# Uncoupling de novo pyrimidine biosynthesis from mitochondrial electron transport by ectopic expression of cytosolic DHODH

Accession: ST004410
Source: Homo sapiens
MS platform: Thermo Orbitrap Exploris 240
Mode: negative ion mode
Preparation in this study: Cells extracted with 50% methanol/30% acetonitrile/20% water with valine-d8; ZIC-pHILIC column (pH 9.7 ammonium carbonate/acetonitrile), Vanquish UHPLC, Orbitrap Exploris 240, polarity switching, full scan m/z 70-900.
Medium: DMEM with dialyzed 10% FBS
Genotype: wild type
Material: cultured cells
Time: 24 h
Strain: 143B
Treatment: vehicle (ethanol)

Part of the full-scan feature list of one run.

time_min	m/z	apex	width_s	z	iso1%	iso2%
14.84	588.700	2.1e5	6	-	-	-
14.84	336.818	1.8e5	6	-	-	-
14.84	188.942	1.6e5	7	-	-	-
14.86	86.975	5.6e5	15	-	-	-
14.86	360.835	3.4e5	10	-	-	-
14.86	262.884	2.7e5	8	-	-	-
14.86	172.926	2.7e5	13	-	-	-
14.86	269.249	1.6e5	35	-	-	-
14.88	744.700	2.1e5	7	-	-	-
14.88	98.967	1.7e5	91	-	-	-
14.88	228.928	1.7e5	23	-	-	-
14.88	702.709	1.7e5	9	-	-	-
14.88	117.963	1.5e5	9	-	-	-
14.89	274.887	6.9e5	20	-	-	-
14.89	462.797	2.7e5	10	-	-	-
14.91	212.913	7.8e5	16	-	-	-
14.91	356.832	1.6e5	11	-	-	-
14.91	157.087	1.1e5	7	-	-	-
14.92	61.000	7.4e5	5	-	-	-
14.92	417.824	1.3e5	4	-	-	-
14.94	196.939	2.0e6	9	-	-	-
14.94	691.719	1.5e5	8	-	-	-
14.95	224.166	1.9e5	19	-	-	-
14.97	74.025	1.5e5	17	-	-	-
14.97	134.047	1.3e5	8	-	-	-
14.97	87.009	1.1e5	7	-	-	-
14.98	96.970	4.5e5	22	-	-	-
14.98	124.002	1.2e5	7	-	-	-
14.98	678.712	1.1e5	9	-	-	-
15.00	112.986	5.2e5	30	-	-	-
15.00	672.727	2.1e5	4	-	-	-
15.00	82.030	1.5e5	9	-	-	-
15.00	123.971	1.5e5	10	-	-	-
15.00	358.869	1.2e5	7	-	-	-
15.00	143.071	1.1e5	7	-	-	-
15.00	93.001	1.1e5	10	-	-	-
15.03	689.739	3.9e5	9	-	-	-
15.03	750.708	3.8e5	13	-	-	-
15.03	697.726	2.5e5	9	-	-	-
15.03	511.779	2.2e5	5	-	-	-
15.03	84.009	1.8e5	33	-	-	-
15.03	450.810	1.7e5	9	-	-	-
15.05	664.740	2.4e5	12	-	-	-
15.05	705.713	2.2e5	9	-	-	-
15.05	725.709	2.2e5	10	-	-	-
15.05	715.720	1.7e5	7	-	-	-
15.06	503.792	2.0e5	13	-	-	-
15.06	462.819	1.6e5	10	-	-	-
15.08	575.788	3.9e5	7	-	-	-
15.08	856.673	3.3e5	15	-	-	-
15.08	469.824	3.0e5	10	-	-	-
15.08	742.722	2.5e5	8	-	-	-
15.08	717.722	1.9e5	7	-	-	-
15.09	636.758	4.9e5	7	-	-	-
15.09	709.735	2.3e5	14	-	-	-
15.09	770.705	2.1e5	10	-	-	-
15.09	401.870	2.1e5	22	-	-	-
15.09	662.739	1.7e5	9	-	-	-
15.09	674.748	1.2e5	7	-	-	-
15.11	375.868	6.6e5	15	-	-	-
15.11	601.770	3.4e5	8	-	-	-
15.11	795.704	2.0e5	7	-	-	-
15.11	117.019	1.3e5	21	-	-	-
15.12	734.735	4.3e5	12	-	-	-
15.12	567.801	3.0e5	22	-	-	-
15.12	335.900	2.0e5	15	-	-	-
15.12	568.784	1.3e5	7	-	-	-
15.12	74.962	8.2e4	8	-	-	-
15.14	628.770	7.5e5	26	1	24	-
15.14	840.699	4.4e5	12	-	-	-
15.14	762.718	2.1e5	14	-	-	-
15.14	807.713	1.9e5	13	-	-	-
15.14	848.686	1.9e5	10	-	-	-
15.14	832.711	1.4e5	20	-	-	-
15.14	102.064	8.9e4	4	-	-	-
15.16	440.860	9.7e5	27	-	-	-
15.16	546.824	4.3e5	21	-	-	-
15.16	218.921	3.9e5	26	-	-	-
15.16	461.837	3.2e5	10	-	-	-
15.16	314.900	2.7e5	8	-	-	-
15.17	367.881	1.1e6	19	-	-	-
15.17	60.991	7.2e5	4	-	-	-
15.17	60.999	4.3e5	8	-	-	-
15.17	648.767	3.7e5	28	-	-	-
15.17	587.798	2.5e5	19	-	-	-
15.17	780.711	1.9e5	8	-	-	-
15.17	87.045	1.9e5	71	-	-	-
15.17	184.961	1.7e5	30	-	-	-
15.19	612.796	8.1e5	17	-	-	-
15.19	726.748	5.2e5	11	-	-	-
15.19	693.762	4.0e5	21	-	-	-
15.19	632.793	3.6e5	3	-	-	-
15.19	656.754	2.5e5	22	-	-	-
15.19	552.787	1.3e5	13	-	-	-
15.19	166.994	1.2e5	19	-	-	-
15.20	673.766	5.4e5	20	-	-	-
15.20	342.882	2.9e5	24	-	-	-
15.20	772.726	1.8e5	15	-	-	-
15.20	771.743	1.8e5	6	-	-	-
15.20	702.749	1.7e5	13	-	-	-
